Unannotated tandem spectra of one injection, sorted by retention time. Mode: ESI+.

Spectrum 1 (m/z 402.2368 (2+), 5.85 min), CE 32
72.081; 197
84.081; 207
86.096; 220
93.472; 116
110.071; 999
121.869; 147
129.102; 189
150.898; 109
402.236; 986
407.366; 130

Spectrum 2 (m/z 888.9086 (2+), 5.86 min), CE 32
129.103; 656
138.056; 494
217.079; 537
235.117; 517
274.094; 714
319.141; 471
703.559; 478
870.076; 999
870.429; 923
1051.488; 463

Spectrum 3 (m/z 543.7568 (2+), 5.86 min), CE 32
84.045; 894
84.081; 602
86.097; 651
101.071; 321
110.071; 999
129.102; 528
130.050; 895
147.076; 806
234.108; 401
535.450; 271

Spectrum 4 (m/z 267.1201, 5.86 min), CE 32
107.011; 31
120.081; 31
183.099; 57
267.120; 999

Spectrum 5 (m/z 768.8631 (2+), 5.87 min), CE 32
110.071; 805
129.103; 155
155.094; 124
164.118; 110
209.140; 261
237.135; 168
266.124; 138
604.327; 121
759.858; 116
768.854; 999

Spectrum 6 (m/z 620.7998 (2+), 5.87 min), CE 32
86.097; 245
110.071; 737
129.102; 94
185.164; 71
201.124; 103
225.097; 86
285.119; 143
620.803; 999
643.280; 159
956.483; 86

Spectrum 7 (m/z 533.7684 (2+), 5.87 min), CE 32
84.045; 558
84.081; 642
86.097; 999
110.071; 967
129.102; 644
130.050; 347
147.077; 316
185.165; 400
533.772; 505
634.001; 293

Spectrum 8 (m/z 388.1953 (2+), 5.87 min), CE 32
70.746; 249
84.081; 740
86.097; 696
97.051; 200
110.072; 407
120.081; 285
129.102; 999
342.189; 270

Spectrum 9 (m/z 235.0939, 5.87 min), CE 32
216.139; 107
220.988; 103
235.095; 999

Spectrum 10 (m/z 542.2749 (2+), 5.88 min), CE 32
84.044; 157
84.081; 181
86.096; 278
106.050; 203
110.071; 999
120.081; 651
129.102; 317
209.140; 214
237.134; 133
677.365; 135

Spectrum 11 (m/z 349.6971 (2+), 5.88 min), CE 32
70.065; 999
84.081; 145
110.072; 117
132.590; 110
181.117; 276
195.114; 237
213.123; 205
243.641; 189
261.062; 217
389.218; 436

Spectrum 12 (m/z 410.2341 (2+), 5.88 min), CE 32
84.081; 496
86.097; 193
110.072; 193
129.103; 247
136.076; 281
195.090; 116
201.124; 159
294.174; 135
401.724; 112
410.233; 999

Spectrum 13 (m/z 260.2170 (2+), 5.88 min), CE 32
58.066; 236
84.081; 237
112.112; 346
183.912; 145
214.170; 124
227.939; 127
251.201; 88
251.704; 999
252.205; 295
391.293; 222

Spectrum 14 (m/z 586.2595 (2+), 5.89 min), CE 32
86.097; 145
110.071; 214
175.119; 100
201.123; 417
253.093; 70
462.246; 129
472.205; 110
577.269; 105
586.261; 999
714.329; 90

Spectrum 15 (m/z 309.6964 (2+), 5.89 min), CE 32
84.081; 177
110.071; 512
256.186; 72
264.183; 94
278.182; 142
300.691; 130
309.696; 999
334.236; 86
436.308; 97
481.326; 140

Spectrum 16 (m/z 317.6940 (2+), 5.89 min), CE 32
84.081; 494
110.071; 999
129.102; 180
266.160; 214
284.171; 281
299.684; 326
308.689; 525
309.189; 182
315.194; 199
317.694; 904

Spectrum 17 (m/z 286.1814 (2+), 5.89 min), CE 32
70.065; 158
86.096; 128
116.071; 999
138.053; 48
143.118; 350
171.113; 94
188.068; 145
189.071; 262
239.150; 51
256.175; 43

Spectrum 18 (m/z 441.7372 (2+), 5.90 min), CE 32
84.045; 254
84.080; 561
86.096; 494
110.072; 999
129.103; 305
201.124; 973
429.907; 324
435.902; 336
441.733; 542
486.257; 323

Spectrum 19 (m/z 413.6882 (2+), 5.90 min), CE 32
70.065; 999
84.044; 239
84.081; 150
86.096; 133
110.071; 120
129.103; 129
229.156; 273
301.141; 274
386.177; 108
598.218; 264

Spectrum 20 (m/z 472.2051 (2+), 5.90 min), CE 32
70.065; 126
110.072; 681
175.120; 192
253.094; 158
357.669; 365
420.173; 139
462.245; 221
463.695; 290
472.204; 999
577.275; 223

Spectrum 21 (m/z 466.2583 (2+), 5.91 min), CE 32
70.065; 815
74.060; 365
84.045; 767
84.081; 550
86.096; 636
101.071; 349
110.072; 999
129.102; 767
147.077; 300
223.144; 590

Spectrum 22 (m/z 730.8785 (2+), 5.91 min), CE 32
120.081; 155
129.102; 175
240.134; 30
604.824; 54
605.319; 28
664.360; 33
678.357; 49
678.857; 29
730.883; 999
892.453; 35

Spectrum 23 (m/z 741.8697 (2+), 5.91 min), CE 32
120.081; 39
129.102; 50
615.815; 34
675.350; 21
698.355; 42
698.847; 19
710.870; 23
732.873; 35
733.358; 43
741.874; 999

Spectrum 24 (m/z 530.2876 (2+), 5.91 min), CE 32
84.045; 356
84.081; 298
86.097; 475
102.055; 337
129.102; 638
140.071; 273
261.155; 455
360.224; 365
521.283; 999
521.782; 501

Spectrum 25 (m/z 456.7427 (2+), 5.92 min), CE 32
70.065; 186
84.081; 111
86.096; 508
110.071; 509
129.102; 213
201.124; 999
229.118; 138
266.162; 106
456.743; 359
684.366; 228

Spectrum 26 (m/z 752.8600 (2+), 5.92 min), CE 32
110.071; 45
722.848; 29
728.857; 30
735.340; 32
737.858; 76
738.345; 44
743.857; 95
744.348; 113
744.833; 37
752.862; 999

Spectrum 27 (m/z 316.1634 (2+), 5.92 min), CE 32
86.096; 49
110.071; 125
120.081; 999
121.084; 62
156.077; 309
173.128; 59
207.113; 81
249.098; 52
267.109; 80
484.253; 97

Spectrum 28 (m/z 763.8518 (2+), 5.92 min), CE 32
393.186; 433
733.843; 600
734.334; 422
739.850; 503
740.333; 400
748.854; 999
749.342; 787
754.849; 961
755.342; 847
755.839; 401

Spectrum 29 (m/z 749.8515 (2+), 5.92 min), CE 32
129.102; 54
710.839; 43
719.841; 45
725.846; 54
726.333; 49
734.849; 115
735.333; 51
740.851; 97
741.334; 65
749.855; 999

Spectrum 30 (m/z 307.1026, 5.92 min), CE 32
86.096; 32
110.071; 26
120.080; 49
141.831; 24
149.068; 27
158.018; 71
160.034; 53
216.048; 319
268.128; 33
307.101; 999

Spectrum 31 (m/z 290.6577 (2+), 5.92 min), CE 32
70.065; 297
84.045; 548
85.029; 815
110.071; 999
116.071; 543
145.050; 162
218.868; 247
290.660; 146
338.182; 137
453.251; 166

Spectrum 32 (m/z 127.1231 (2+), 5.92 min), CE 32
57.044; 56
81.069; 59
82.065; 444
84.081; 122
95.008; 127
99.003; 178
100.074; 78
109.026; 85
109.064; 54
113.019; 999

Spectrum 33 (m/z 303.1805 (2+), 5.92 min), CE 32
110.072; 476
132.082; 353
144.082; 387
159.092; 999
248.172; 512
257.177; 294
271.173; 215
280.177; 747
280.683; 307
287.140; 912

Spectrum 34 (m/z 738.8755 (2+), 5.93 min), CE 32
110.072; 186
120.081; 104
129.102; 179
238.121; 46
612.812; 35
674.804; 39
708.265; 35
729.866; 72
738.873; 999
892.459; 38

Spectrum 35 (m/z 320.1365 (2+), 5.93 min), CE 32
84.044; 130
84.081; 113
86.097; 470
289.118; 128
290.046; 104
298.124; 846
298.625; 228
308.055; 111
311.132; 159
320.137; 999

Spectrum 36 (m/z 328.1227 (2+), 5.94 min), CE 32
84.044; 598
84.081; 294
86.096; 999
132.102; 254
294.054; 276
297.105; 266
306.110; 753
306.612; 206
312.064; 629
328.124; 194

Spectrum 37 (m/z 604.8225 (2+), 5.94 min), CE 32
84.081; 195
102.055; 54
129.102; 508
130.106; 130
240.134; 74
590.826; 105
591.323; 54
595.819; 90
596.314; 50
604.823; 999

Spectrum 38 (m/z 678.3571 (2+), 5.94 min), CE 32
120.081; 211
129.102; 238
240.134; 43
604.824; 76
605.315; 38
664.360; 183
664.859; 84
669.350; 59
669.849; 36
678.358; 999

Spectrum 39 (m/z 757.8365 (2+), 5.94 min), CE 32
110.072; 175
129.102; 253
733.326; 152
733.827; 215
742.340; 220
742.826; 290
748.341; 195
748.832; 426
749.316; 193
757.831; 999

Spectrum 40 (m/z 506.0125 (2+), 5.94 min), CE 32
70.065; 240
84.081; 440
120.081; 504
129.102; 999
240.136; 157
489.555; 177
495.560; 265
495.893; 145
499.562; 244
499.894; 163

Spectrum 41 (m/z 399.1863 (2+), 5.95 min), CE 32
74.060; 957
84.045; 638
86.097; 366
110.072; 553
129.102; 298
133.062; 397
140.071; 435
203.101; 999
231.098; 510
567.274; 866

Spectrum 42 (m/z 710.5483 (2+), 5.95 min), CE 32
101.071; 417
129.102; 655
185.165; 999
213.160; 458
633.983; 384
894.973; 581
895.450; 473
950.477; 423
958.981; 569
959.482; 523

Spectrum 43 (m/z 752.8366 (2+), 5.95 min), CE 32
110.071; 999
129.102; 222
237.126; 191
722.844; 126
735.343; 144
737.858; 271
738.345; 154
743.852; 389
744.346; 489
744.833; 130

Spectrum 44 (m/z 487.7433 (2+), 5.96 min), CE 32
70.066; 125
84.081; 156
106.050; 351
120.081; 999
129.103; 345
187.109; 222
444.290; 119
604.824; 315
605.322; 262
678.361; 148

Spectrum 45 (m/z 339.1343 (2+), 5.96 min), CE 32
72.081; 224
84.045; 797
86.096; 232
269.099; 355
278.105; 999
278.605; 300
292.104; 333
301.110; 850
314.117; 481
323.120; 218

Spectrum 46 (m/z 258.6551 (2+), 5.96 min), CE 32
84.045; 999
84.081; 327
85.029; 268
86.097; 570
104.107; 265
129.102; 844
218.869; 270
240.133; 353
250.697; 243
258.655; 309

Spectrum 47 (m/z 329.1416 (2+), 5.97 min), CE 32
84.044; 356
84.081; 208
86.097; 999
297.606; 244
298.113; 307
306.613; 490
311.112; 324
312.066; 266
313.067; 211
320.134; 585

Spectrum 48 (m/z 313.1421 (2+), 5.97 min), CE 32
91.054; 202
149.025; 94
259.120; 86
268.125; 85
281.050; 209
282.123; 67
283.031; 87
290.633; 80
297.047; 78
299.061; 999

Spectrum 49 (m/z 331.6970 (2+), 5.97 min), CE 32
84.045; 233
86.096; 174
110.072; 436
156.594; 266
175.120; 425
312.178; 459
313.686; 252
322.689; 522
331.697; 999
595.247; 195

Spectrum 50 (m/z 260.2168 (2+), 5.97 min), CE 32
58.066; 253
84.081; 421
112.112; 425
183.912; 433
203.939; 272
213.961; 261
227.938; 370
251.704; 999
252.205; 349
391.297; 243

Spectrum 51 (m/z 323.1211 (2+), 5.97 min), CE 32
84.044; 999
86.096; 397
110.071; 446
208.883; 501
218.868; 999
258.863; 390
269.102; 325
278.106; 776
291.122; 361
308.939; 328

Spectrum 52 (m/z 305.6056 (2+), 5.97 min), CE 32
84.045; 437
84.080; 381
86.096; 399
187.620; 202
218.867; 999
219.869; 202
220.882; 559
262.587; 228
323.957; 226
357.026; 255

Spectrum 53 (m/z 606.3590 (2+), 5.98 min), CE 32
84.081; 228
86.096; 366
110.072; 999
129.102; 279
136.075; 182
186.124; 380
597.297; 159
703.356; 168
703.613; 302
703.866; 192

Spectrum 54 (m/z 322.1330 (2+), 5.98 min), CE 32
84.081; 429
86.097; 588
103.718; 310
110.072; 999
156.078; 562
218.873; 383
258.868; 342
275.126; 813
300.123; 417
308.898; 431

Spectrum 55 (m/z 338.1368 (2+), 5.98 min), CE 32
72.081; 999
84.044; 597
88.040; 362
102.055; 512
187.108; 502
261.621; 677
262.120; 258
270.626; 295
290.144; 232
299.804; 313

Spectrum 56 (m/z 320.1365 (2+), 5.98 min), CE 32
84.081; 212
86.096; 508
289.118; 180
289.610; 257
298.122; 999
298.630; 182
302.806; 164
308.061; 151
311.132; 165
320.136; 973

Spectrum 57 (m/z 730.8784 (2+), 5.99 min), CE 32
110.072; 91
120.081; 139
129.102; 196
216.098; 33
240.136; 35
604.823; 63
678.354; 65
721.859; 30
730.882; 999
892.450; 41

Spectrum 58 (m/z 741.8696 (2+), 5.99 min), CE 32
110.072; 273
129.103; 237
138.055; 90
169.104; 52
195.082; 47
204.087; 60
302.758; 69
724.349; 107
735.364; 62
741.879; 999

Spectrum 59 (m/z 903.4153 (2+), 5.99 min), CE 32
201.123; 134
253.093; 57
674.823; 67
675.323; 39
710.273; 35
894.407; 36
894.896; 71
895.395; 42
903.409; 999
1096.555; 46

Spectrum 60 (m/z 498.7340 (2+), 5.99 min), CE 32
84.045; 436
86.097; 290
110.071; 632
129.066; 303
129.102; 268
136.076; 835
156.077; 292
201.124; 217
240.098; 215
498.735; 999

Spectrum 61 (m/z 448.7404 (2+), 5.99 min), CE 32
72.081; 394
84.045; 199
84.081; 181
86.096; 159
110.071; 999
129.102; 152
201.124; 101
213.098; 186
448.740; 599
684.389; 110

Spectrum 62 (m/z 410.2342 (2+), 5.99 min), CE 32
84.081; 444
110.072; 129
129.102; 246
130.087; 95
147.113; 75
195.086; 70
401.230; 51
410.235; 999
442.270; 83
460.281; 150

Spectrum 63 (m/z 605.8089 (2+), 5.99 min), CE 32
84.081; 152
86.096; 447
110.072; 999
129.102; 185
136.075; 256
186.123; 248
199.181; 171
703.353; 149
703.613; 204
731.659; 146

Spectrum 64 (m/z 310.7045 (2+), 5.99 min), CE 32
84.081; 479
84.960; 196
257.193; 317
265.190; 178
279.189; 375
288.196; 152
288.705; 125
297.051; 176
310.704; 999
336.254; 333

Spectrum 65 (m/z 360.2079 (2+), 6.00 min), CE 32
70.065; 149
110.070; 170
149.747; 111
184.036; 401
247.467; 106
303.199; 122
351.213; 132
360.207; 999
369.203; 152
637.743; 117

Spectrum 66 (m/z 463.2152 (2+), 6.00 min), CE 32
70.065; 438
84.045; 646
84.080; 407
86.097; 285
110.072; 751
120.081; 999
129.102; 469
136.076; 478
201.123; 352
454.208; 437

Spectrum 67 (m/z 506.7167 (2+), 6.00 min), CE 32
72.081; 311
84.044; 441
84.081; 316
86.096; 553
110.071; 999
120.081; 918
129.103; 409
347.657; 319
368.668; 315
506.719; 883

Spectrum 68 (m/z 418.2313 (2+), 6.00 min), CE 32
69.310; 346
77.440; 348
84.044; 415
84.081; 477
110.072; 999
128.071; 819
159.133; 377
302.798; 598
409.223; 728

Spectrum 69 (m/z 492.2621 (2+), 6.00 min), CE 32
70.065; 999
84.044; 206
86.096; 128
110.071; 454
120.081; 409
197.129; 165
436.217; 381
436.465; 321
436.716; 155
526.276; 160

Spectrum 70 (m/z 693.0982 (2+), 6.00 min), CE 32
110.071; 433
120.081; 318
129.102; 458
136.075; 72
647.576; 75
647.824; 135
648.079; 79
652.332; 76
688.581; 78
693.093; 999

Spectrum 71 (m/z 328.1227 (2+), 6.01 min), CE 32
80.802; 402
86.096; 718
116.070; 999
185.164; 611
194.078; 461
252.020; 410
269.018; 468
285.581; 404
296.015; 832
302.769; 409

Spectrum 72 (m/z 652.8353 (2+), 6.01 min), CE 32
110.071; 999
121.028; 149
126.055; 283
129.102; 515
138.055; 178
144.065; 146
156.076; 154
186.077; 166
201.122; 333
274.090; 276

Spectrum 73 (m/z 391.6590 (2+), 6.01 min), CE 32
70.065; 61
71.086; 82
86.097; 105
110.072; 166
149.023; 999
167.035; 169
201.126; 85
213.106; 60
275.645; 62
613.148; 63

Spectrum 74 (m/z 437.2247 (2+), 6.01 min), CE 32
70.065; 882
84.044; 323
110.072; 464
120.081; 457
185.092; 247
336.674; 422
393.217; 999
393.719; 307
415.230; 677
437.229; 225

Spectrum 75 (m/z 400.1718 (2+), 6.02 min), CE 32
69.070; 98
70.065; 121
86.096; 999
88.039; 75
110.072; 456
159.092; 74
253.092; 149
285.133; 137
482.160; 69
686.242; 100

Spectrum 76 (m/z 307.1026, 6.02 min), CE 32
116.993; 15
149.068; 30
158.019; 66
160.035; 44
216.048; 341
307.103; 999

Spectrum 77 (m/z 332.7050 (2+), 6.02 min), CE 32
157.018; 219
175.120; 221
301.088; 361
305.688; 397
314.695; 489
315.196; 246
319.095; 457
323.700; 953
324.201; 261
332.704; 999

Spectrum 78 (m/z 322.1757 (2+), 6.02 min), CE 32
110.072; 999
156.077; 965
275.125; 962
293.136; 278
304.166; 235
313.171; 384
313.679; 244
315.196; 415
322.178; 334
333.204; 189

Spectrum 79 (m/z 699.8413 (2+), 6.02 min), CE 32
110.072; 212
129.102; 83
201.124; 78
253.093; 65
590.342; 63
592.793; 96
635.790; 62
690.834; 97
691.334; 59
699.845; 999

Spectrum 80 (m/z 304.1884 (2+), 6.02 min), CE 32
84.044; 156
85.028; 106
129.065; 134
130.049; 209
130.067; 999
147.078; 222
158.060; 86
218.868; 136
415.295; 124
433.309; 88

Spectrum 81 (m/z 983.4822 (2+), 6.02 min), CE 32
224.102; 30
235.119; 33
319.141; 39
329.148; 23
817.424; 25
892.933; 27
974.464; 21
974.963; 27
983.471; 999
1051.549; 65

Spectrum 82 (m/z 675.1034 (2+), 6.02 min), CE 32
101.071; 158
110.071; 728
129.102; 230
136.076; 999
201.124; 165
235.145; 573
263.139; 172
778.385; 318
778.643; 197
778.897; 162

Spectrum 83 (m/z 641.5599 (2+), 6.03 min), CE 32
101.071; 190
110.072; 999
129.102; 529
136.076; 175
185.165; 255
201.124; 199
634.967; 143
635.283; 128
636.802; 198
778.385; 149

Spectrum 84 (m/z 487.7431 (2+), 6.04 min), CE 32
70.065; 404
72.081; 581
86.097; 355
106.050; 380
110.071; 451
120.081; 999
129.102; 402
187.108; 668
532.276; 274
760.382; 342

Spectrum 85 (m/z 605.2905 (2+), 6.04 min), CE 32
84.044; 268
84.081; 247
86.096; 999
110.071; 653
129.102; 365
136.076; 353
187.144; 268
697.001; 576
697.332; 602
697.664; 251

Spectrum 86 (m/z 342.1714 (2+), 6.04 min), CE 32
86.096; 488
88.039; 80
110.071; 360
141.102; 89
156.077; 880
156.102; 81
183.113; 95
201.124; 999
269.161; 97
455.225; 260

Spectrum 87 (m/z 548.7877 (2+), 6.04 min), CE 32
84.045; 182
84.081; 434
86.097; 130
110.072; 371
129.102; 151
136.075; 191
460.276; 147
540.279; 224
540.784; 118
548.787; 999

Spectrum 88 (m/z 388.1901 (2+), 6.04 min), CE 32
84.082; 140
88.040; 150
99.056; 156
110.072; 513
117.065; 121
120.081; 999
156.078; 434
302.809; 148
484.260; 151
640.240; 145

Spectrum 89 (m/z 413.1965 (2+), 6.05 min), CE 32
70.065; 510
84.081; 351
86.096; 303
110.071; 287
129.102; 191
136.062; 288
171.006; 248
189.017; 173
201.123; 318
301.142; 999

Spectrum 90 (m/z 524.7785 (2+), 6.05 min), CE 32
84.044; 536
84.081; 337
86.097; 640
110.072; 999
116.071; 348
120.081; 422
129.103; 400
136.075; 296
187.145; 414
263.140; 472

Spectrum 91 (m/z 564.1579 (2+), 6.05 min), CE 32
84.044; 313
84.081; 145
86.097; 406
110.071; 999
120.065; 134
120.082; 318
129.103; 175
136.075; 160
527.780; 130
712.701; 107

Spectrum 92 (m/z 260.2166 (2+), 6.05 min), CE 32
85.029; 999
112.111; 108
183.911; 164
201.113; 537
203.937; 107
213.919; 112
213.958; 133
227.936; 161
231.967; 104
251.705; 306

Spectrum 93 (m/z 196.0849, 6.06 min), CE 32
71.930; 130
72.937; 131
89.940; 187
105.935; 774
117.935; 209
121.029; 287
131.950; 175
139.069; 110
149.961; 999
167.972; 135

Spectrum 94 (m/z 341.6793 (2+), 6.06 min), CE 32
86.096; 434
88.039; 92
110.071; 334
141.102; 97
156.077; 840
183.113; 93
201.124; 999
269.160; 117
454.240; 115
455.226; 169

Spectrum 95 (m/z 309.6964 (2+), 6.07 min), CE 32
84.081; 394
110.071; 110
255.179; 95
256.186; 243
264.184; 236
278.181; 519
278.681; 142
287.187; 148
309.696; 999
334.239; 182

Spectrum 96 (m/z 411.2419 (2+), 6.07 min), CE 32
84.045; 151
84.081; 503
110.071; 193
129.102; 287
136.076; 147
195.085; 139
401.720; 404
402.222; 205
411.243; 999
462.299; 155

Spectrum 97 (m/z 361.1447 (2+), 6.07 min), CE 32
86.097; 254
110.071; 999
156.077; 258
223.595; 153
246.598; 171
247.091; 133
280.138; 177
303.140; 722
303.637; 462
361.149; 959

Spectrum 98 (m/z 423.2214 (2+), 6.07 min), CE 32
72.081; 415
127.087; 96
142.086; 117
187.108; 999
201.124; 96
215.103; 264
229.118; 97
403.230; 195
532.273; 183
631.341; 282

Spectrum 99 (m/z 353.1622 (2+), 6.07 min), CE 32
86.096; 184
87.055; 100
110.071; 637
156.077; 999
201.124; 439
229.118; 127
269.161; 122
343.162; 156
414.200; 155
682.355; 99

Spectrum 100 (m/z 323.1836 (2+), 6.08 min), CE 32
110.072; 999
156.078; 528
190.875; 244
208.885; 497
218.868; 677
258.864; 407
276.876; 444
305.175; 654
308.942; 396
314.175; 498

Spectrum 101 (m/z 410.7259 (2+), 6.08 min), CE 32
84.081; 118
86.097; 203
110.072; 70
132.102; 115
136.076; 999
137.080; 58
201.124; 288
247.129; 660
279.098; 207
401.725; 61

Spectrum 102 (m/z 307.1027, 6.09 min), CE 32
69.966; 13
120.082; 14
149.069; 32
158.019; 58
160.035; 40
179.800; 14
216.049; 330
307.102; 999

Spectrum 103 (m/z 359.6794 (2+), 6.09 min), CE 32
60.045; 105
110.072; 264
120.081; 453
156.077; 456
162.092; 144
173.129; 111
207.113; 999
235.107; 104
267.109; 165
484.253; 222

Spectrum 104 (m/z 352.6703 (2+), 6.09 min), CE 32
86.097; 92
87.056; 94
110.071; 514
156.077; 737
201.124; 314
229.117; 107
343.160; 124
352.671; 999
414.198; 133
682.338; 99

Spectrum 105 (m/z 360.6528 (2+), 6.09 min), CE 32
110.071; 691
120.081; 259
156.077; 385
207.113; 509
208.116; 257
246.598; 145
280.135; 140
303.140; 586
303.638; 144
360.652; 999

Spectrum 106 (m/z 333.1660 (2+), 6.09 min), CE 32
86.097; 383
88.039; 230
110.071; 717
115.050; 105
155.118; 175
156.077; 999
183.113; 339
201.124; 517
289.159; 106
437.214; 325

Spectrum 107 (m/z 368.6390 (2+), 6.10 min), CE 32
86.097; 564
88.039; 176
110.071; 999
156.077; 490
201.124; 403
231.575; 206
254.584; 346
311.128; 248
359.636; 199
368.639; 657

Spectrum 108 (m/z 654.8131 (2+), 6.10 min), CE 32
110.071; 560
119.082; 97
129.102; 152
185.166; 67
297.157; 84
325.151; 99
645.806; 106
654.818; 999
866.452; 87
885.407; 70

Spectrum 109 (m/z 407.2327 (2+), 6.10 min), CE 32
70.065; 999
86.097; 292
87.055; 378
110.072; 285
132.077; 559
203.102; 800
243.111; 277
390.210; 310
472.294; 309
571.353; 427

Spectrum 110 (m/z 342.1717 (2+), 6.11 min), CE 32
86.097; 407
88.039; 129
110.072; 401
141.103; 99
156.077; 855
183.113; 117
201.123; 999
202.126; 110
269.160; 111
454.240; 189

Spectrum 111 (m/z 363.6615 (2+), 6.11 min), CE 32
70.065; 235
110.072; 650
141.995; 236
176.013; 362
312.172; 180
335.068; 999
336.146; 223
353.662; 180
481.905; 178
704.332; 237

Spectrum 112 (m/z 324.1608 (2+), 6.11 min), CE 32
86.096; 191
110.071; 884
156.077; 999
166.087; 153
183.114; 231
193.097; 147
211.106; 284
265.106; 273
324.158; 424
437.215; 160

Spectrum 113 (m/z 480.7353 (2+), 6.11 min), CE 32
72.081; 340
127.087; 83
142.086; 104
169.097; 63
187.108; 999
215.103; 375
373.688; 63
532.273; 297
647.300; 212
746.368; 222

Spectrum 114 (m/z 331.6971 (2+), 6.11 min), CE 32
70.065; 166
110.071; 139
156.593; 118
175.119; 312
312.178; 300
313.687; 608
314.188; 210
322.692; 999
323.193; 352
331.697; 511

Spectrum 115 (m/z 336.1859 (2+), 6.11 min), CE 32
110.071; 141
123.044; 211
165.055; 178
281.175; 219
290.181; 201
304.178; 230
313.183; 681
313.685; 224
327.180; 170
336.188; 999

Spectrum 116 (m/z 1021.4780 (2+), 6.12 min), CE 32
164.118; 79
209.140; 163
237.134; 92
334.151; 53
352.162; 61
694.315; 50
1012.963; 58
1021.470; 999
1096.556; 55
1348.626; 56

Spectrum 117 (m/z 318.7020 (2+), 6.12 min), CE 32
84.081; 260
85.029; 911
110.072; 319
130.066; 999
176.071; 484
220.883; 135
260.092; 394
291.690; 119
301.084; 138
318.701; 531

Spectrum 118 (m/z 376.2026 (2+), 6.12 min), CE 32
84.045; 151
84.081; 226
101.071; 148
120.081; 539
129.103; 260
147.112; 249
162.092; 123
207.113; 999
235.106; 133
500.264; 185

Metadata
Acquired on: Thermo Q Exactive HF-X Orbitrap
This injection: run type: pooled QC; material: Seminal plasma; chromatography: Reversed phase; Acquity UPLC HSS T3 C18 (100 x 2.1mm, 1.8um)
Study: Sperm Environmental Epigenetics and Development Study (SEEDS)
